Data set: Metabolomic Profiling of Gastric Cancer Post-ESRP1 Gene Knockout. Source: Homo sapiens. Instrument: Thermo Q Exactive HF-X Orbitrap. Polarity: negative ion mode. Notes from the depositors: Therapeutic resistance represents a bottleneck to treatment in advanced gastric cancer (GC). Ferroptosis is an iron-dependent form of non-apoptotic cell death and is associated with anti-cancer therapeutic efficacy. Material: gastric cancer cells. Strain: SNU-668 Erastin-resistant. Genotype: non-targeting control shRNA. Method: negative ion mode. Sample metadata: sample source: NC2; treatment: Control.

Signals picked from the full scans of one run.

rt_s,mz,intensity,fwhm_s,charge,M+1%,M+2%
435,304.8321,3.4e5,11,-,-,-
435,140.8715,3.2e5,17,-,-,-
435,130.0499,3.2e5,4,-,-,-
435,363.8067,3.1e5,7,-,-,-
435,129.9903,2.9e5,12,-,-,-
435,288.8581,2.9e5,11,-,-,-
435,91.0188,2.9e5,10,-,-,-
436,284.7746,3.2e6,14,-,-,-
436,165.8936,2.0e6,37,-,-,-
436,313.7907,1.9e6,24,-,-,-
436,168.8568,1.2e6,12,-,-,-
436,344.7300,1.1e6,7,-,-,-
436,427.7103,8.9e5,21,-,-,-
436,445.6813,8.8e5,15,-,-,-
436,212.8388,8.5e5,31,-,-,-
436,412.7446,7.0e5,13,-,-,-
436,441.6869,4.7e5,10,-,-,-
436,191.8544,4.5e5,4,-,-,-
436,447.6783,4.4e5,11,-,-,-
436,516.6078,3.3e5,15,-,-,-
436,548.5559,3.2e5,5,-,-,-
436,610.5082,3.2e5,9,-,-,-
436,282.7775,2.0e6,12,-,-,-
436,147.9620,1.1e6,37,-,-,-
436,342.7331,1.0e6,26,-,-,-
436,358.7069,9.7e5,7,-,-,-
436,501.6425,9.6e5,8,-,-,-
436,476.6205,8.3e5,7,1,36,-
436,402.6884,6.9e5,11,-,-,-
436,519.6134,6.1e5,10,-,-,-
436,474.6233,6.0e5,10,-,-,-
436,561.5979,6.0e5,12,-,-,-
436,319.8255,5.5e5,12,-,-,-
436,420.6597,5.2e5,6,-,-,-
436,125.8722,4.8e5,5,-,-,-
436,624.4861,4.5e5,4,-,-,-
436,184.8309,4.3e5,6,-,-,-
436,164.9372,4.3e5,31,-,-,-
436,119.9065,3.8e5,11,-,-,-
436,244.8764,3.5e5,11,-,-,-
436,592.5375,3.4e5,11,-,-,-
436,499.6450,3.2e5,13,-,-,-
436,771.5154,3.1e5,8,-,-,-
436,211.8302,3.0e5,5,-,-,-
436,152.8827,3.0e6,36,-,-,-
436,118.9297,2.9e6,35,-,-,-
436,112.8948,1.4e6,9,-,-,-
436,298.7513,1.1e6,7,-,-,-
436,120.9266,1.0e6,18,-,-,-
436,352.7892,1.0e6,23,-,-,-
436,288.7688,8.8e5,12,-,-,-
436,459.6580,7.1e5,6,-,-,-
436,304.7430,7.0e5,3,-,-,-
436,458.6499,6.4e5,11,-,-,-
436,461.6552,5.9e5,6,-,-,-
436,492.5949,5.7e5,5,-,-,-
436,410.7472,5.3e5,11,-,-,-
436,490.5975,5.3e5,6,-,-,-
436,432.6390,5.2e5,4,-,-,-
436,534.5791,5.1e5,7,-,-,-
436,550.5530,5.1e5,5,-,-,-
436,310.7773,4.3e5,10,-,-,-
436,635.5306,4.3e5,8,-,-,-
436,373.7459,4.3e5,27,-,-,-
436,182.8337,4.1e5,5,-,-,-
436,376.6779,4.1e5,6,-,-,-
436,593.5460,4.0e5,6,-,-,-
436,314.7253,3.8e5,3,-,-,-
436,535.5876,3.7e5,3,-,-,-
436,626.4833,3.5e5,3,-,-,-
436,602.5935,3.3e5,9,-,-,-
436,161.8491,3.2e5,4,-,-,-
436,179.9458,2.9e5,4,-,-,-
437,286.7718,2.4e6,24,-,-,-
437,226.8158,1.5e6,7,-,-,-
437,302.7457,1.4e6,7,-,-,-
437,251.8379,1.4e6,26,-,-,-
437,166.8597,1.3e6,8,-,-,-
437,385.7259,1.1e6,9,-,-,-
437,269.8091,8.2e5,7,-,-,-
437,228.8129,8.0e5,13,-,-,-
437,416.6654,7.7e5,6,-,-,-
437,195.8759,7.6e5,10,-,-,-
437,242.7898,6.9e5,7,-,-,-
437,259.9267,6.7e5,24,-,-,-
437,418.6624,6.6e5,7,-,-,-
437,294.8305,5.7e5,10,-,-,-
437,494.5920,5.1e5,6,-,-,-
437,403.6970,5.0e5,7,-,-,-
437,434.6361,4.8e5,6,-,-,-
437,240.7927,4.7e5,7,-,-,-
437,398.6940,4.2e5,10,-,-,-
437,170.8539,4.2e5,9,-,-,-
437,579.5692,4.0e5,8,-,-,-
437,521.6106,4.0e5,9,-,-,-
437,164.8966,3.6e5,6,-,-,-
437,116.0342,3.3e5,4,-,-,-
437,457.6615,3.3e5,2,-,-,-
437,475.6319,3.1e5,3,-,-,-
437,271.8063,3.0e5,3,-,-,-
437,327.7675,2.3e6,9,-,-,-
437,300.7485,1.9e6,7,-,-,-
437,224.8186,1.5e6,12,-,-,-
437,329.7646,1.0e6,16,-,-,-
437,742.5380,9.9e5,4,1,63,-
437,267.8119,7.6e5,3,-,-,-
437,343.7413,7.3e5,5,-,-,-
437,401.6996,6.8e5,5,-,-,-
437,472.6998,5.8e5,15,-,-,-
437,221.9023,4.8e5,10,-,-,-
437,94.9074,4.7e5,22,-,-,-
437,318.7197,4.6e5,3,-,-,-
437,356.7835,4.5e5,21,-,-,-
437,544.6352,4.5e5,12,-,-,-
437,341.7442,4.4e5,6,-,-,-
437,414.7418,4.4e5,10,-,-,-
437,362.7012,4.4e5,10,-,-,-
437,374.6809,4.3e5,5,-,-,-
437,436.6337,3.5e5,4,-,-,-
437,370.7602,3.4e5,3,-,-,-
438,137.9169,2.6e6,19,-,-,-
438,193.8788,1.0e6,12,-,-,-
438,197.7528,9.6e5,3,-,-,-
438,220.8980,6.9e5,5,-,-,-
438,153.9027,4.8e5,10,-,-,-
438,379.8079,4.4e5,15,-,-,-
438,428.7185,3.9e5,5,-,-,-
438,437.7663,3.2e5,7,-,-,-
438,306.9391,2.2e6,1,-,-,-
438,830.5901,7.4e5,2,-,-,-
438,716.5220,7.4e5,2,-,-,-
438,124.9233,6.8e5,31,-,-,-
439,279.9199,2.4e6,2,-,-,-
439,233.9270,2.3e6,2,-,-,-
439,245.7519,1.4e6,2,-,-,-
439,281.9171,1.3e6,2,-,-,-
439,107.9928,6.5e5,4,-,-,-
439,820.5617,2.7e6,4,1,67,36
439,175.9679,2.7e6,3,-,-,-
439,213.9503,2.0e6,3,-,-,-
439,199.7521,1.8e6,3,-,-,-
439,163.9553,1.4e6,3,-,-,-
439,319.8174,1.2e6,7,-,-,-
439,256.8354,9.9e5,4,-,-,-
439,329.8468,9.8e5,3,-,-,-
440,208.9048,3.3e6,6,-,-,-
440,151.8732,2.8e6,7,-,-,-
440,316.7069,2.7e6,3,-,-,-
440,170.8471,2.5e6,2,-,-,-
440,314.7099,1.8e6,2,-,-,-
440,199.8540,1.5e6,2,-,-,-
440,318.7041,1.4e6,2,-,-,-
440,178.8330,1.3e6,3,-,-,-
440,327.8497,1.1e6,2,-,-,-
440,104.9588,1.1e6,4,-,-,-
440,260.7670,1.0e6,2,-,-,-
440,184.8675,1.0e6,3,-,-,-
440,212.9429,1.0e6,3,-,-,-
440,337.8161,3.4e6,5,-,-,-
440,302.8279,2.9e6,7,-,-,-
440,282.8546,2.9e6,3,1,26,73
440,339.8130,2.7e6,5,-,-,-
440,330.8903,2.5e6,2,-,-,-
440,290.8020,2.0e6,5,-,-,-
440,177.8359,1.7e6,2,-,-,-
440,206.7884,1.4e6,3,-,-,-
440,210.9021,1.2e6,4,-,-,-
440,168.9368,1.0e6,3,-,-,-
440,259.8306,7.5e5,2,-,-,-
441,257.8333,3.2e6,4,-,-,-
441,399.7909,2.9e6,4,-,-,-
441,255.8364,2.8e6,4,-,-,-
441,404.6926,2.1e6,4,-,-,-
441,184.8791,2.1e6,6,-,-,-
441,166.8324,2.0e6,5,-,-,-
441,397.7935,1.8e6,4,-,-,-
441,326.7908,1.5e6,5,-,-,-
441,359.7763,1.3e6,5,-,-,-
441,185.9229,1.3e6,3,-,-,-
441,794.5461,9.9e5,4,-,-,-
441,433.7356,9.6e5,4,-,-,-
441,179.9912,8.9e5,2,-,-,-
441,244.8751,6.0e5,3,-,-,-
441,80.1454,5.8e5,3,-,-,-
441,158.8458,3.1e6,5,-,-,-
441,284.7674,3.0e6,5,-,-,-
441,295.7804,2.4e6,4,-,-,-
441,386.7216,2.2e6,5,-,-,-
441,401.7883,2.1e6,4,-,-,-
441,297.7778,2.0e6,4,-,-,-
441,113.9228,1.9e6,12,-,-,-
441,184.9721,1.8e6,5,-,-,-
441,353.7531,1.8e6,2,-,-,-
441,214.8770,1.4e6,7,-,-,-
441,322.7990,1.4e6,2,-,-,-
441,156.9075,1.2e6,6,-,-,-
441,222.8815,1.2e6,8,-,-,-
441,203.8550,1.1e6,4,-,-,-
441,352.8082,1.1e6,2,-,-,-
441,305.8093,1.1e6,3,-,-,-
